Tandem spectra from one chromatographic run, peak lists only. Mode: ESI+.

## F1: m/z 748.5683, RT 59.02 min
strong (>30%): 607.6022
medium (5-30%): 183.9915 605.6505 606.6489
weak (<5%): 184.9978

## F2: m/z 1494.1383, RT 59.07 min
strong (>30%): 605.6945 606.6627 607.6639 746.7061 747.7080 748.8175 1494.1329
medium (5-30%): 706.7489 720.6710 734.8597 760.8171 761.7052 788.8186 929.8782

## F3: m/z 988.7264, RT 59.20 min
strong (>30%): 646.5077 826.7984 928.7609 970.8767
medium (5-30%): 258.1463 308.3004 382.8309 611.5826 672.8181 789.8500 794.7664 808.6865 946.6669 972.2728

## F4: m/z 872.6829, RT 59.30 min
strong (>30%): 184.0730 309.2781
medium (5-30%): 790.5296
weak (<5%): 153.0412 198.7898 217.1798 235.7660 282.1683 317.2491 325.3654 428.0490 524.6077 820.0161

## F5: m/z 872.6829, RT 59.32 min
strong (>30%): 309.2725 687.7183 731.7034 813.7021 814.7275
medium (5-30%): 184.1376 464.4744 661.6863 771.6219 790.6401 812.6463 854.9178 855.8680
weak (<5%): 836.0699

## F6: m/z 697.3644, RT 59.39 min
strong (>30%): 323.2643 680.2158
medium (5-30%): 305.2878 340.0046 678.8225
weak (<5%): 323.8961

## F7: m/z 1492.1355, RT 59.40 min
strong (>30%): 605.5708 746.6229
medium (5-30%): 720.6448 734.6362 745.8337 760.6658 772.6088 788.6544 929.5505
weak (<5%): 732.7206 747.7662 761.8404 773.6019 1433.3004

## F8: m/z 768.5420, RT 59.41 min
strong (>30%): 164.0082 184.0732 605.5502 627.5312 709.5141 725.5084
medium (5-30%): 120.9660 146.9817 341.3047 441.2373 563.5392 585.5225
weak (<5%): 250.2526 645.5415

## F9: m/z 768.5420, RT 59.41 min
strong (>30%): 627.5846 709.5712 725.5431
medium (5-30%): 406.3458 407.3153 588.6166 613.6084 708.6420
weak (<5%): 163.9223 183.9782 408.3141 605.6210 606.6882 645.5959

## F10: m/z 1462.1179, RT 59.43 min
strong (>30%): 605.6014 716.6348 718.6321 746.8564 901.7728 967.8566 982.9868
medium (5-30%): 704.7916 740.7382 909.8932 927.8331 942.9990 1178.0710 1279.0175

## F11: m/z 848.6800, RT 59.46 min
strong (>30%): 184.0280 707.7021 848.6918
medium (5-30%): 221.9518 649.6573 663.7875 705.7908 706.7366 747.6086 766.7269 788.9856 789.6855 790.7468 830.8826

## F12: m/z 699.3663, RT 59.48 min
strong (>30%): 323.3275 325.3975 682.3812
medium (5-30%): 305.3657 324.3790 340.0230 341.1082 342.1030 679.9528 681.3073
weak (<5%): 321.8146

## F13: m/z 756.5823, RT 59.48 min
strong (>30%): 363.2893 364.2923 365.2953 697.5146
medium (5-30%): 146.9817 184.0732 392.2933 393.2954 394.2986 551.5436 615.5680 756.5895
weak (<5%): 366.3062 573.4685

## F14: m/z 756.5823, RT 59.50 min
strong (>30%): 364.2719 392.3063 393.3018 394.2896 697.5369
medium (5-30%): 363.3064 365.2795 391.2866 615.6121 738.6021
weak (<5%): 366.2869 390.2111 614.6387 696.7442

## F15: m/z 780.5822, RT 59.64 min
strong (>30%): 388.3440 392.3362 393.3287 394.3206 418.3669 639.6593 721.5979 762.6544
medium (5-30%): 387.3397 389.3323 390.3470 420.3671 421.3674 761.6807

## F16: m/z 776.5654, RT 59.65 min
strong (>30%): 184.0731 733.5131
medium (5-30%): 120.9659 164.0082 185.0768 385.2735 465.2368 613.5552 635.5362
weak (<5%): 145.9976 186.0775 307.2991

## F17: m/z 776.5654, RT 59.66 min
strong (>30%): 733.6426
medium (5-30%): 184.0180 385.3369 392.3568 414.3524 591.6746 635.6783 653.6730
weak (<5%): 184.9872 483.3677 732.7787 758.6785

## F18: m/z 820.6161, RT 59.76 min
strong (>30%): 183.9473 679.6296 761.6116
medium (5-30%): 552.4238 635.7374 697.5688 722.5542 760.7297 777.6049
weak (<5%): 633.6224 634.7249 640.7155 678.7173 802.9235

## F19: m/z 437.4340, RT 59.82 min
strong (>30%): 383.4492
medium (5-30%): 363.4149
weak (<5%): 345.4208 347.4169 365.4347

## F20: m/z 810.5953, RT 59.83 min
strong (>30%): 146.9815 184.0730 605.5497 627.5308
medium (5-30%): 467.2525 751.5226 810.5974
weak (<5%): 265.2521

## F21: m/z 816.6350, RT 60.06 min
strong (>30%): 183.9416
medium (5-30%): 184.9385 185.9547 631.6917 757.6009
weak (<5%): 693.5378 773.5734

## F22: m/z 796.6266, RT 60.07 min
strong (>30%): 184.0307 655.6623
medium (5-30%): 736.6681 737.6440

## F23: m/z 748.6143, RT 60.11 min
strong (>30%): 184.0012 607.5918
medium (5-30%): 184.9773 185.9802 364.2640 606.6170
weak (<5%): 308.3272 605.6437 730.7474

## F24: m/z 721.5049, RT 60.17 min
strong (>30%): 183.9754
medium (5-30%): 184.9902 364.3702
weak (<5%): 186.0713 371.1043 581.7129 663.6167 677.5917 704.7324 705.6580

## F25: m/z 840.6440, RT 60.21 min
strong (>30%): 183.9549 655.6225
medium (5-30%): 753.5782 781.6417 840.6514
weak (<5%): 184.8904 207.9757 633.7230 654.8605 742.7598 782.7173 797.6910 822.6212

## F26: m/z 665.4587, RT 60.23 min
strong (>30%): 553.3346 609.3969 665.4571
medium (5-30%): 552.3315 608.3941
weak (<5%): 309.2786 311.2933 496.2700 497.2704 551.3260

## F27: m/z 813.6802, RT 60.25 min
strong (>30%): 184.0206
medium (5-30%): 628.6593 753.6639 754.7366
weak (<5%): 184.8944 208.0830 627.6901 629.6618 726.6234 752.6566 755.7651 771.7576 795.6904

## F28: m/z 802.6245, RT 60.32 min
strong (>30%): 183.9554 759.5978
medium (5-30%): 414.2821 640.6947 661.6255 679.6162 802.6337
weak (<5%): 184.9116 491.2922 509.3161 603.5785 617.5869 639.6929 758.7764

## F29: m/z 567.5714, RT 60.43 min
strong (>30%): 281.3177 282.2898 309.3412 310.3259 311.3012
medium (5-30%): 283.2676 299.3101 300.2929 327.3428 328.3275 329.3211 548.5766 549.5945
weak (<5%): 301.3199

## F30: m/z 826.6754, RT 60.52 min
strong (>30%): 184.0730
medium (5-30%): 185.0765 222.0132
weak (<5%): 120.9658 124.9999 164.0086 186.0776 605.5490 627.5334 643.5830 685.5484 767.5732 783.5237

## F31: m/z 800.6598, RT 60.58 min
strong (>30%): 183.9630
medium (5-30%): 184.9485 659.6101 757.4888 782.6886
weak (<5%): 186.0137 620.6162 741.5890

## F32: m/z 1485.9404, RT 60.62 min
strong (>30%): 672.6012 696.2854 828.6466 899.4658 1339.0295 1340.1586 1383.9597 1401.3010 1427.0281
medium (5-30%): 709.8536 804.6132 904.6134 1302.9006 1468.1268

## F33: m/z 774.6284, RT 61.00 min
strong (>30%): 183.9514
medium (5-30%): 184.9466
weak (<5%): 185.9581 504.3719 505.4017

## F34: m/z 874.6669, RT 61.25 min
strong (>30%): 183.9925 689.7140
medium (5-30%): 492.4132 814.5690 815.6971
weak (<5%): 564.5698 691.7767 733.6263 856.8858

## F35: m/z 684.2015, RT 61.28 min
strong (>30%): 221.0842 341.0174 355.0699 359.0283
medium (5-30%): 149.0447 207.0322 225.0428 239.0949 266.9987 281.0509 285.0095 299.0616 400.9843 429.0881

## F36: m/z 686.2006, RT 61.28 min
strong (>30%): 149.0448 221.0843 225.0431 341.0174 342.0179 343.0151 355.0699 357.0673 359.0283 360.0289 361.0256 431.0866
medium (5-30%): 356.0707 429.0886

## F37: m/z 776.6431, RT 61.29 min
strong (>30%): 183.9926 652.6578
medium (5-30%): 184.9607 185.9449

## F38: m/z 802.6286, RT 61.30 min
strong (>30%): 183.9653 759.5602
medium (5-30%): 184.8802 442.3204 640.6690 661.6335 679.6214
weak (<5%): 481.3026 784.6895

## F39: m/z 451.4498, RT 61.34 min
strong (>30%): 397.4359
medium (5-30%): 377.4008
weak (<5%): 359.4061 379.3608

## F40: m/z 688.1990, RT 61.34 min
strong (>30%): 149.0447 221.0840 341.0170 343.0149 344.0153 345.0127 357.0673 358.0662 361.0255 363.0230 431.0853
medium (5-30%): 223.0804 359.0584 360.0280

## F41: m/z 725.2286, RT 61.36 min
strong (>30%): 364.2597 365.2482 681.6167 707.6379
medium (5-30%): 361.2679 362.2713 577.6855 578.7371 600.6429 601.6819 627.6354 666.5586 682.6098 706.5972

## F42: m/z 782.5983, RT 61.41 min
strong (>30%): 420.3734 421.3544 422.3292 723.5413
medium (5-30%): 361.2812 362.2858 363.2921 390.3178 393.3442 641.6190 763.6440 764.6464
weak (<5%): 392.3246 599.5296

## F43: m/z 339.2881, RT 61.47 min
strong (>30%): 247.2129 265.2281
medium (5-30%): 81.0424 83.0511 95.0582 97.0210 109.0636 121.0260 123.1156 135.0133 149.1626 151.1414 163.1172 177.1570

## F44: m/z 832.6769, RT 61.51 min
strong (>30%): 446.3889
medium (5-30%): 387.2969 814.7150
weak (<5%): 472.3945 691.6994

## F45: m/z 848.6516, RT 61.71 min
strong (>30%): 184.0093 707.6948
medium (5-30%): 663.7198 789.6765
weak (<5%): 526.4559 661.7557 662.7842 747.6710 788.6860 830.7933

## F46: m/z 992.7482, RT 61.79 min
strong (>30%): 389.1414 635.5919 668.8845 933.6292 974.9549 975.8735
medium (5-30%): 307.2719 649.6367 650.7997 810.6183 830.8922 869.7159 894.9509 956.3857

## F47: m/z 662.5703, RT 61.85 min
strong (>30%): 341.3304 645.6401
medium (5-30%): 269.1956 287.2342 361.3045 627.6173
weak (<5%): 644.7724

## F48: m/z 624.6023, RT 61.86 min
strong (>30%): 149.0447 221.0842 225.0428
medium (5-30%): 147.0654 167.0552 207.0322 209.0112 239.0948 281.0510 295.1027 299.0618 355.0689
weak (<5%): 369.1241 605.6464

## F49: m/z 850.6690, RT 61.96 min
strong (>30%): 184.0192 709.7018
medium (5-30%): 791.7834
weak (<5%): 184.9722 564.5562 651.6508 667.6727 707.7950 708.7230 790.6959

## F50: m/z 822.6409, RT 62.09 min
strong (>30%): 763.6108
medium (5-30%): 184.0141 681.7215 779.6208
weak (<5%): 639.5789 642.7502

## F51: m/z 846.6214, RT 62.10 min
strong (>30%): 146.9816 184.0730 663.5673 787.5594
medium (5-30%): 641.5858 661.6118 846.6294
weak (<5%): 705.5774

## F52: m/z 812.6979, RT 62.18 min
strong (>30%): 650.7268
medium (5-30%): 184.0093 752.6745 753.7505
weak (<5%): 627.6276 754.6517

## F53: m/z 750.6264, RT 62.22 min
strong (>30%): 184.0141
medium (5-30%): 184.9950 186.0042 626.7078

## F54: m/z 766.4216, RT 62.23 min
strong (>30%): 184.0731
medium (5-30%): 120.9659 146.9817 164.0082 185.0769 279.2681 603.5745 625.5600 668.4752 707.4973 723.5287
weak (<5%): 95.0853 186.0772 321.3146

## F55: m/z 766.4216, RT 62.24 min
strong (>30%): 707.5398 723.5504
medium (5-30%): 183.9573 406.3233 625.5695 668.5593 748.7062
weak (<5%): 414.2802 428.2974 603.6853 641.7145 642.6678 643.6818 749.5562

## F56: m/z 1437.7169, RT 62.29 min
strong (>30%): 796.8297 810.8807 1378.5590 1419.7360 1420.3856
medium (5-30%): 738.7546 756.6256 798.7393 815.7979 1072.8196 1099.9084 1138.3424 1225.1580 1364.1639

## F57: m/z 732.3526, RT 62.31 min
strong (>30%): 183.9991 392.3627 393.3314 591.6016
medium (5-30%): 340.3492 365.2317 394.4056 713.6973 714.6641
weak (<5%): 339.3935 341.3868 420.3832 658.6777

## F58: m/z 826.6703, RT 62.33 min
strong (>30%): 184.0051 685.6949
medium (5-30%): 185.0071 684.8978
weak (<5%): 185.9720 627.6922 683.6666 766.7455 767.6600 817.4981

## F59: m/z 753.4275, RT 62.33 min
strong (>30%): 146.9816
medium (5-30%): 95.0854 120.9659 164.0079 184.0734 185.0768 186.0773 266.2844 307.2992 606.6199 607.6237 628.6018 629.6040
weak (<5%): 121.1011

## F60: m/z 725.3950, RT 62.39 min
strong (>30%): 351.4152 708.4706
medium (5-30%): 333.3673 340.0336 707.7093
weak (<5%): 350.2617 706.6128

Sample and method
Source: Homo sapiens
Mass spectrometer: LTQ Orbitrap Velos
Study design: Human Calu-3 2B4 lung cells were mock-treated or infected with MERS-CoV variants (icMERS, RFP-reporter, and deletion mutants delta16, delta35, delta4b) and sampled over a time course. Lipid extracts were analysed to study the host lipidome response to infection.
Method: lipidomics, positive mode
Time: 18 hours
Treatment: mock infection
Material: Calu-3 2B4 cells
Dataset: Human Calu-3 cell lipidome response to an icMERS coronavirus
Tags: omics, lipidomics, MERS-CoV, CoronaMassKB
